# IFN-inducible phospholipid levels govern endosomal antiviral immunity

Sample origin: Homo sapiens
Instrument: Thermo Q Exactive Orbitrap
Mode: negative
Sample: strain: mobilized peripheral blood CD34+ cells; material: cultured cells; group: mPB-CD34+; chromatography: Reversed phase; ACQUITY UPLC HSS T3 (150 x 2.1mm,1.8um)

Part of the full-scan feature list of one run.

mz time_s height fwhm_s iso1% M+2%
150.0667 39 4.2e4 18 - -
667.0674 53 5.3e4 7 46 50
606.0767 53 2.7e5 8 21 -
565.0498 53 2.6e5 6 19 5
150.0667 53 4.4e4 20 - -
558.0664 55 1.9e5 7 19 6
305.0699 55 1.4e5 8 26 -
216.8541 55 1.1e5 5 - -
200.8589 55 5.1e4 7 - -
442.9992 56 2.6e5 5 - -
273.9671 56 5.9e4 5 - -
343.0734 57 2.0e6 7 20 3
445.0543 57 7.2e4 6 - -
662.1041 57 4.8e4 5 - -
174.0404 58 1.2e6 6 8 -
197.8948 58 7.7e5 5 11 -
611.1468 58 5.7e5 11 22 11
320.0633 58 3.6e5 6 8 -
426.0235 58 3.0e5 6 - -
302.0526 58 2.8e5 6 13 18
242.8601 58 2.3e5 5 - -
259.0231 58 2.3e5 6 - -
402.9959 58 1.6e5 6 - -
299.0834 58 1.5e5 9 19 -
166.9746 58 1.4e5 5 - -
236.8615 58 1.2e5 5 - -
274.8505 58 1.0e5 5 - -
244.8624 58 9.1e4 5 - -
241.8607 58 8.7e4 5 - -
272.8497 58 8.7e4 5 - -
240.0516 58 7.8e4 6 - -
333.0602 58 5.9e4 5 - -
224.8494 58 5.7e4 5 - -
362.0518 58 5.0e4 6 - -
255.0932 58 4.8e4 6 - -
709.1235 58 4.6e4 4 - -
276.8526 58 4.5e4 5 - -
303.0844 58 4.5e4 5 - -
285.0738 58 4.3e4 5 - -
194.9463 59 2.7e7 5 - -
176.9355 59 2.1e7 5 0 1
196.8946 59 7.0e6 6 - -
292.9243 59 4.7e6 5 - -
178.8839 59 4.0e6 6 - -
441.0505 59 2.9e6 5 21 4
158.9248 59 1.8e6 5 - -
191.0195 59 1.4e6 5 - -
331.0728 59 1.3e6 5 12 4
390.9015 59 1.3e6 5 - -
586.8567 59 4.3e5 8 - -
179.8840 59 4.2e5 5 12 -
314.9064 59 4.0e5 5 - -
346.0567 59 3.3e5 6 15 -
272.0896 59 3.0e5 5 11 -
191.0558 59 3.0e5 5 - -
238.9422 59 3.0e5 5 - -
412.8834 59 2.8e5 5 - -
184.9853 59 2.3e5 5 - -
198.8930 59 1.9e5 5 - -
338.9897 59 1.7e5 5 - -
323.0295 59 1.6e5 6 - -
244.0232 59 1.4e5 5 - -
240.8595 59 1.4e5 5 - -
264.9527 59 1.3e5 5 - -
308.0996 59 1.2e5 5 - -
180.8823 59 1.2e5 5 - -
239.8606 59 1.2e5 5 - -
161.0450 59 1.2e5 5 - -
245.0436 59 1.0e5 5 - -
306.0775 59 9.9e4 5 - -
238.8598 59 8.6e4 5 - -
154.9744 59 8.4e4 5 - -
182.8563 59 8.4e4 7 - -
180.8554 59 6.3e4 6 - -
271.8509 59 6.2e4 5 - -
268.8517 59 5.9e4 5 - -
267.0729 59 4.8e4 5 - -
237.0918 61 3.4e6 4 - -
160.0610 61 7.2e4 5 - -
165.8368 62 1.5e6 5 - -
163.8397 62 1.5e6 5 - -
216.9285 62 1.4e6 4 - -
198.9177 62 5.4e5 4 - -
167.8338 62 5.0e5 4 - -
164.8391 62 4.2e5 5 - -
154.9276 63 3.4e6 4 - -
156.9246 63 1.2e6 4 - -
338.9381 64 3.8e6 4 - -
420.9415 64 3.4e6 4 - -
502.9450 64 3.3e6 4 - -
584.9483 64 2.9e6 4 - -
504.9422 64 2.0e6 4 - -
422.9209 64 1.1e6 6 - -
260.9764 64 5.7e5 14 - -
444.9860 66 9.6e6 5 12 34
526.9893 66 9.6e6 6 11 27
362.9828 66 9.4e6 5 - -
608.9929 66 9.2e6 5 15 29
690.9962 66 7.9e6 5 15 26
280.9793 66 5.4e6 5 - -
